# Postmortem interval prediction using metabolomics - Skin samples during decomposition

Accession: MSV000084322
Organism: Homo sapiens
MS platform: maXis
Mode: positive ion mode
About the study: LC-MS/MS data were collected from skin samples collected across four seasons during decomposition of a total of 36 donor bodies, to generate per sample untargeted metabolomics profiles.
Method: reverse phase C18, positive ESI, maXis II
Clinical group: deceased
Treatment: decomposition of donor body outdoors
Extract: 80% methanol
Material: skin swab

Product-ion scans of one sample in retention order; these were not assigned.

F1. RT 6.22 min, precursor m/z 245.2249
|| mass/charge || Int. ||
|| 95.0918 || 100 ||
|| 105.0748 || 58 ||
|| 119.0841 || 33 ||
|| 121.0987 || 29 ||
|| 135.1214 || 28 ||
|| 149.1311 || 19 ||
|| 161.1361 || 52 ||
|| 171.0882 || 35 ||
|| 175.0968 || 40 ||
|| 176.1485 || 54 ||
|| 192.1395 || 37 ||
|| 224.8561 || 16 ||
|| 227.1107 || 54 ||

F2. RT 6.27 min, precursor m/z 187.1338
|| mass/charge || Int. ||
|| 91.0539 || 2 ||
|| 92.0628 || 8 ||
|| 95.0824 || 8 ||
|| 108.0927 || 8 ||
|| 116.1036 || 11 ||
|| 133.1006 || 5 ||
|| 169.0845 || 14 ||
|| 169.1229 || 22 ||
|| 173.1297 || 6 ||
|| 187.1300 || 100 ||

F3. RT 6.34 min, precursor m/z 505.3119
|| mass/charge || Int. ||
|| 165.0874 || 2 ||
|| 195.0996 || 2 ||
|| 211.0951 || 22 ||
|| 211.1271 || 2 ||
|| 247.1267 || 2 ||
|| 275.1288 || 4 ||
|| 279.2344 || 2 ||
|| 293.2078 || 2 ||
|| 295.2307 || 2 ||
|| 317.2091 || 13 ||
|| 318.2233 || 2 ||
|| 319.2198 || 4 ||
|| 332.2047 || 2 ||
|| 335.2249 || 2 ||
|| 489.3297 || 2 ||
|| 503.2713 || 2 ||
|| 503.3098 || 3 ||
|| 505.3144 || 100 ||

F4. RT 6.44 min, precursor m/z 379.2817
|| mass/charge || Int. ||
|| 97.1038 || 2 ||
|| 98.0636 || 2 ||
|| 107.0339 || 2 ||
|| 124.1262 || 2 ||
|| 139.0766 || 2 ||
|| 139.1153 || 2 ||
|| 159.1186 || 2 ||
|| 189.1187 || 3 ||
|| 195.1186 || 2 ||
|| 206.1852 || 2 ||
|| 234.1877 || 3 ||
|| 261.2187 || 3 ||
|| 359.2888 || 3 ||
|| 362.2788 || 2 ||
|| 363.2806 || 2 ||
|| 377.2606 || 7 ||
|| 377.3053 || 16 ||
|| 379.2810 || 100 ||

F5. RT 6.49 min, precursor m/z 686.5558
|| mass/charge || Int. ||
|| 130.0488 || 8 ||
|| 133.0859 || 6 ||
|| 148.0603 || 21 ||
|| 189.1150 || 7 ||
|| 221.1408 || 5 ||
|| 277.2091 || 4 ||
|| 386.2882 || 100 ||
|| 387.2943 || 31 ||
|| 388.2940 || 9 ||
|| 683.4185 || 4 ||
|| 684.4370 || 6 ||
|| 684.5409 || 4 ||

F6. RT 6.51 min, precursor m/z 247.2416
|| mass/charge || Int. ||
|| 91.0524 || 62 ||
|| 93.0493 || 40 ||
|| 93.0657 || 47 ||
|| 111.1244 || 44 ||
|| 121.0834 || 41 ||
|| 121.1044 || 43 ||
|| 122.0928 || 41 ||
|| 135.1163 || 40 ||
|| 151.1363 || 45 ||
|| 161.1376 || 32 ||
|| 164.1478 || 46 ||
|| 165.1645 || 36 ||
|| 166.1746 || 49 ||
|| 172.0931 || 56 ||
|| 175.0711 || 77 ||
|| 177.1290 || 50 ||
|| 177.1633 || 100 ||
|| 241.1186 || 37 ||

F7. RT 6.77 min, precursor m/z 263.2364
|| mass/charge || Int. ||
|| 95.0849 || 10 ||
|| 113.0986 || 9 ||
|| 119.0874 || 8 ||
|| 121.1052 || 8 ||
|| 125.0950 || 9 ||
|| 125.1271 || 11 ||
|| 135.1137 || 6 ||
|| 136.1148 || 9 ||
|| 166.1194 || 7 ||
|| 175.0941 || 8 ||
|| 179.1523 || 7 ||
|| 181.1940 || 9 ||
|| 190.1173 || 10 ||
|| 205.2011 || 7 ||
|| 245.2305 || 24 ||
|| 246.1749 || 6 ||
|| 261.1123 || 19 ||
|| 263.2332 || 100 ||

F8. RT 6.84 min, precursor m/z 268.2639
|| mass/charge || Int. ||
|| 114.0867 || 56 ||
|| 134.0750 || 82 ||
|| 137.0930 || 100 ||
|| 158.0508 || 61 ||
|| 168.1523 || 59 ||
|| 191.1080 || 59 ||
|| 206.9049 || 25 ||
|| 209.1155 || 92 ||
|| 213.1558 || 55 ||
|| 219.0859 || 31 ||
|| 237.2054 || 70 ||
|| 237.2269 || 83 ||
|| 249.1581 || 68 ||
|| 250.1065 || 97 ||
|| 251.1630 || 77 ||
|| 251.1992 || 48 ||

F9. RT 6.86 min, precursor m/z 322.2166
|| mass/charge || Int. ||
|| 89.0225 || 8 ||
|| 91.0541 || 6 ||
|| 97.0637 || 6 ||
|| 107.0913 || 8 ||
|| 112.1250 || 6 ||
|| 121.0968 || 6 ||
|| 127.1104 || 10 ||
|| 190.0697 || 6 ||
|| 199.1724 || 7 ||
|| 205.0933 || 13 ||
|| 222.1165 || 8 ||
|| 223.1267 || 8 ||
|| 265.1680 || 7 ||
|| 275.2146 || 7 ||
|| 305.2476 || 15 ||
|| 320.1710 || 10 ||
|| 320.1986 || 10 ||
|| 322.2153 || 100 ||

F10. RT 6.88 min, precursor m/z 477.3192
|| mass/charge || Int. ||
|| 167.0663 || 6 ||
|| 180.1403 || 9 ||
|| 183.1029 || 10 ||
|| 191.0112 || 8 ||
|| 219.0113 || 6 ||
|| 247.0882 || 6 ||
|| 247.1308 || 40 ||
|| 248.1335 || 11 ||
|| 277.2128 || 6 ||
|| 316.2496 || 7 ||
|| 317.2109 || 8 ||
|| 318.1628 || 7 ||
|| 335.2183 || 47 ||
|| 336.2257 || 13 ||
|| 459.3198 || 12 ||
|| 475.2388 || 6 ||
|| 475.3083 || 12 ||
|| 477.3224 || 100 ||

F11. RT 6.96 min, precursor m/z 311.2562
|| mass/charge || Int. ||
|| 99.0823 || 10 ||
|| 121.0997 || 7 ||
|| 135.1212 || 17 ||
|| 149.1352 || 9 ||
|| 173.1140 || 11 ||
|| 179.1439 || 56 ||
|| 180.1482 || 15 ||
|| 189.1096 || 8 ||
|| 189.1661 || 8 ||
|| 195.1393 || 11 ||
|| 275.1875 || 9 ||
|| 277.2213 || 45 ||
|| 278.2216 || 32 ||
|| 279.2248 || 10 ||
|| 293.2044 || 26 ||
|| 295.2251 || 14 ||
|| 309.2385 || 20 ||
|| 311.2538 || 100 ||

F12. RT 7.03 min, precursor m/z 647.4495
|| mass/charge || Int. ||
|| 195.1020 || 18 ||
|| 247.1332 || 100 ||
|| 248.1324 || 16 ||
|| 251.1241 || 37 ||
|| 317.2023 || 11 ||
|| 318.2199 || 16 ||
|| 319.2263 || 19 ||
|| 333.1999 || 13 ||
|| 335.2160 || 11 ||
|| 337.1063 || 26 ||
|| 350.2051 || 12 ||
|| 351.2160 || 19 ||
|| 475.3428 || 16 ||
|| 491.3353 || 15 ||
|| 547.3559 || 26 ||
|| 548.3633 || 14 ||
|| 645.4311 || 19 ||
|| 647.4454 || 31 ||

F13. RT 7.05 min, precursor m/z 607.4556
|| mass/charge || Int. ||
|| 163.0785 || 15 ||
|| 181.1241 || 12 ||
|| 189.1144 || 28 ||
|| 195.1406 || 16 ||
|| 213.1493 || 15 ||
|| 249.2154 || 13 ||
|| 277.2152 || 70 ||
|| 279.2348 || 20 ||
|| 293.2095 || 26 ||
|| 295.2286 || 100 ||
|| 296.2294 || 30 ||
|| 365.1345 || 17 ||
|| 417.3372 || 24 ||
|| 489.3617 || 13 ||
|| 571.4406 || 14 ||
|| 589.4370 || 12 ||
|| 604.4065 || 19 ||
|| 605.4468 || 17 ||

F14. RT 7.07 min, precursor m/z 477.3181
|| mass/charge || Int. ||
|| 123.0801 || 7 ||
|| 165.0947 || 8 ||
|| 183.1008 || 22 ||
|| 195.0943 || 7 ||
|| 195.1304 || 8 ||
|| 221.1075 || 45 ||
|| 222.1078 || 8 ||
|| 247.1360 || 11 ||
|| 249.1466 || 17 ||
|| 318.2094 || 21 ||
|| 319.2188 || 7 ||
|| 334.1926 || 9 ||
|| 335.1675 || 8 ||
|| 335.2175 || 35 ||
|| 336.2233 || 15 ||
|| 337.2358 || 15 ||
|| 475.3224 || 9 ||
|| 477.3188 || 100 ||

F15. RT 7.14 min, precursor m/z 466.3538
|| mass/charge || Int. ||
|| 91.0543 || 10 ||
|| 95.0872 || 11 ||
|| 123.1145 || 12 ||
|| 154.1229 || 50 ||
|| 155.1100 || 16 ||
|| 173.1016 || 10 ||
|| 179.1443 || 22 ||
|| 188.1324 || 29 ||
|| 189.1158 || 17 ||
|| 213.1456 || 11 ||
|| 277.2137 || 51 ||
|| 278.2171 || 22 ||
|| 279.2307 || 100 ||
|| 295.2292 || 43 ||
|| 296.2268 || 14 ||
|| 308.2920 || 12 ||
|| 352.2838 || 33 ||
|| 464.3527 || 16 ||

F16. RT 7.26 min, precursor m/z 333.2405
|| mass/charge || Int. ||
|| 85.0978 || 3 ||
|| 105.0371 || 4 ||
|| 149.0557 || 5 ||
|| 150.0611 || 6 ||
|| 151.1443 || 5 ||
|| 171.1094 || 4 ||
|| 189.1589 || 4 ||
|| 247.0829 || 3 ||
|| 258.9808 || 3 ||
|| 263.2007 || 3 ||
|| 277.2061 || 5 ||
|| 279.2303 || 5 ||
|| 288.2291 || 3 ||
|| 305.1840 || 3 ||
|| 313.2681 || 8 ||
|| 331.2145 || 4 ||
|| 331.2469 || 3 ||
|| 333.2389 || 100 ||

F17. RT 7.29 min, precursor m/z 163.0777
|| mass/charge || Int. ||
|| 105.0107 || 25 ||
|| 105.0367 || 100 ||
|| 121.0949 || 63 ||
|| 145.1127 || 16 ||

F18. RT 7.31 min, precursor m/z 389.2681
|| mass/charge || Int. ||
|| 96.0375 || 2 ||
|| 109.1036 || 3 ||
|| 127.1157 || 2 ||
|| 135.0802 || 2 ||
|| 173.1013 || 2 ||
|| 173.1211 || 3 ||
|| 188.1329 || 2 ||
|| 197.1185 || 2 ||
|| 203.0566 || 2 ||
|| 209.1612 || 2 ||
|| 211.1332 || 2 ||
|| 213.1463 || 2 ||
|| 229.1471 || 3 ||
|| 237.1987 || 2 ||
|| 290.2247 || 3 ||
|| 373.2518 || 2 ||
|| 387.2473 || 4 ||
|| 389.2652 || 100 ||

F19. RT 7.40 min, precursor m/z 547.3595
|| mass/charge || Int. ||
|| 157.1160 || 6 ||
|| 175.0971 || 6 ||
|| 181.0616 || 6 ||
|| 233.0706 || 7 ||
|| 273.2068 || 7 ||
|| 277.1852 || 7 ||
|| 277.2173 || 7 ||
|| 279.1908 || 7 ||
|| 291.1838 || 8 ||
|| 305.1676 || 10 ||
|| 313.2175 || 6 ||
|| 319.2254 || 8 ||
|| 337.1017 || 20 ||
|| 355.2258 || 6 ||
|| 394.2433 || 6 ||
|| 405.2147 || 7 ||
|| 545.3506 || 23 ||
|| 547.3580 || 100 ||

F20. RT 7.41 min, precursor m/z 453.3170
|| mass/charge || Int. ||
|| 135.1156 || 20 ||
|| 158.1185 || 23 ||
|| 159.1106 || 21 ||
|| 173.1173 || 24 ||
|| 195.2287 || 22 ||
|| 221.1416 || 21 ||
|| 226.2240 || 21 ||
|| 245.1966 || 21 ||
|| 249.1817 || 21 ||
|| 277.2160 || 38 ||
|| 293.2101 || 28 ||
|| 295.2173 || 39 ||
|| 295.2388 || 37 ||
|| 435.3502 || 26 ||
|| 451.2188 || 25 ||
|| 451.2697 || 88 ||
|| 451.3191 || 34 ||
|| 453.3161 || 100 ||

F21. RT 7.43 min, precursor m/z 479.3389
|| mass/charge || Int. ||
|| 95.0852 || 8 ||
|| 123.0770 || 9 ||
|| 153.1305 || 6 ||
|| 168.1323 || 6 ||
|| 183.0948 || 13 ||
|| 199.1325 || 7 ||
|| 207.0991 || 100 ||
|| 214.0889 || 6 ||
|| 217.0266 || 8 ||
|| 221.0779 || 6 ||
|| 221.1143 || 6 ||
|| 278.2141 || 6 ||
|| 295.2152 || 8 ||
|| 319.2207 || 6 ||
|| 325.1959 || 18 ||
|| 337.2271 || 16 ||
|| 477.3083 || 6 ||
|| 477.4027 || 11 ||

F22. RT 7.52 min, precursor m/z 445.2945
|| mass/charge || Int. ||
|| 167.0616 || 5 ||
|| 301.2142 || 100 ||
|| 302.2166 || 19 ||
|| 443.3351 || 12 ||
|| 445.2918 || 10 ||

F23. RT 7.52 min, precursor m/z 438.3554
|| mass/charge || Int. ||
|| 166.1249 || 20 ||
|| 174.1121 || 15 ||
|| 189.1078 || 19 ||
|| 227.1303 || 16 ||
|| 239.1425 || 15 ||
|| 279.2373 || 28 ||
|| 293.1859 || 26 ||
|| 293.2138 || 37 ||
|| 297.2343 || 17 ||
|| 306.2588 || 28 ||
|| 310.2065 || 17 ||
|| 321.2487 || 18 ||
|| 324.2428 || 26 ||
|| 325.2300 || 18 ||
|| 338.2653 || 15 ||
|| 420.3489 || 24 ||
|| 436.3340 || 19 ||
|| 438.3530 || 100 ||

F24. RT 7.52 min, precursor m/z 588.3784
|| mass/charge || Int. ||
|| 99.0788 || 32 ||
|| 117.0912 || 41 ||
|| 118.0999 || 26 ||
|| 121.1038 || 26 ||
|| 233.1757 || 27 ||
|| 261.1085 || 100 ||
|| 262.1148 || 32 ||
|| 277.2153 || 70 ||
|| 279.2224 || 27 ||
|| 291.2082 || 27 ||
|| 308.1816 || 25 ||
|| 309.2224 || 28 ||
|| 347.2477 || 38 ||
|| 397.2220 || 33 ||
|| 423.2635 || 26 ||
|| 423.3034 || 52 ||
|| 424.3056 || 46 ||
|| 585.3485 || 26 ||

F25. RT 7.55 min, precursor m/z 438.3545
|| mass/charge || Int. ||
|| 105.0688 || 55 ||
|| 123.1130 || 51 ||
|| 125.0777 || 56 ||
|| 140.1039 || 77 ||
|| 157.1165 || 52 ||
|| 159.0897 || 87 ||
|| 161.1418 || 63 ||
|| 166.0912 || 49 ||
|| 194.1273 || 56 ||
|| 277.2268 || 73 ||
|| 278.1774 || 73 ||
|| 279.2267 || 95 ||
|| 293.2041 || 79 ||
|| 311.2280 || 50 ||
|| 324.2499 || 62 ||
|| 338.2600 || 100 ||
|| 436.3231 || 69 ||
|| 436.3664 || 65 ||

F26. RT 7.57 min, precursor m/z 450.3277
|| mass/charge || Int. ||
|| 125.0980 || 36 ||
|| 151.1141 || 36 ||
|| 155.1056 || 33 ||
|| 159.1098 || 45 ||
|| 169.0788 || 55 ||
|| 171.1078 || 36 ||
|| 221.1242 || 52 ||
|| 223.1379 || 51 ||
|| 264.2332 || 35 ||
|| 277.2048 || 74 ||
|| 279.2298 || 78 ||
|| 290.2133 || 33 ||
|| 293.2051 || 34 ||
|| 359.2878 || 49 ||
|| 385.3109 || 59 ||
|| 434.3031 || 34 ||
|| 448.3294 || 61 ||
|| 450.3263 || 100 ||

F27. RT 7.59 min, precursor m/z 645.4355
|| mass/charge || Int. ||
|| 191.1077 || 9 ||
|| 195.0984 || 18 ||
|| 207.0989 || 18 ||
|| 208.1125 || 15 ||
|| 221.1145 || 29 ||
|| 237.1153 || 18 ||
|| 247.1342 || 12 ||
|| 250.1176 || 20 ||
|| 263.1277 || 20 ||
|| 307.1463 || 12 ||
|| 333.2078 || 29 ||
|| 334.2089 || 21 ||
|| 335.1865 || 10 ||
|| 335.2230 || 30 ||
|| 349.1953 || 19 ||
|| 351.2148 || 18 ||
|| 643.4090 || 15 ||
|| 645.4348 || 100 ||

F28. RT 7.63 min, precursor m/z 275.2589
|| mass/charge || Int. ||
|| 121.0921 || 42 ||
|| 131.0728 || 65 ||
|| 137.0988 || 93 ||
|| 139.1183 || 52 ||
|| 154.9896 || 38 ||
|| 155.1025 || 41 ||
|| 157.1090 || 100 ||
|| 170.0928 || 91 ||
|| 177.1703 || 15 ||
|| 203.0866 || 46 ||
|| 221.1084 || 45 ||
|| 257.2328 || 41 ||
|| 257.2509 || 80 ||
|| 258.1723 || 48 ||

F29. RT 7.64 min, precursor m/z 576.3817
|| mass/charge || Int. ||
|| 191.1446 || 7 ||
|| 221.1173 || 6 ||
|| 277.2181 || 5 ||
|| 279.2281 || 7 ||
|| 281.1775 || 6 ||
|| 293.2168 || 9 ||
|| 337.1149 || 6 ||
|| 339.2742 || 6 ||
|| 365.1173 || 7 ||
|| 365.1511 || 7 ||
|| 411.2995 || 100 ||
|| 412.2974 || 27 ||
|| 454.3087 || 20 ||
|| 559.4454 || 6 ||
|| 573.3727 || 8 ||
|| 574.3979 || 6 ||
|| 574.4290 || 7 ||
|| 576.3819 || 39 ||

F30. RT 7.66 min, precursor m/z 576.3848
|| mass/charge || Int. ||
|| 180.1002 || 31 ||
|| 189.1122 || 29 ||
|| 247.1277 || 32 ||
|| 291.2043 || 29 ||
|| 293.1867 || 30 ||
|| 293.2172 || 43 ||
|| 308.2288 || 28 ||
|| 337.0986 || 40 ||
|| 337.1169 || 49 ||
|| 338.1021 || 41 ||
|| 365.1386 || 59 ||
|| 411.2993 || 95 ||
|| 412.3105 || 78 ||
|| 455.3061 || 32 ||
|| 573.3795 || 28 ||
|| 573.4242 || 30 ||
|| 574.4509 || 50 ||
|| 576.3831 || 100 ||
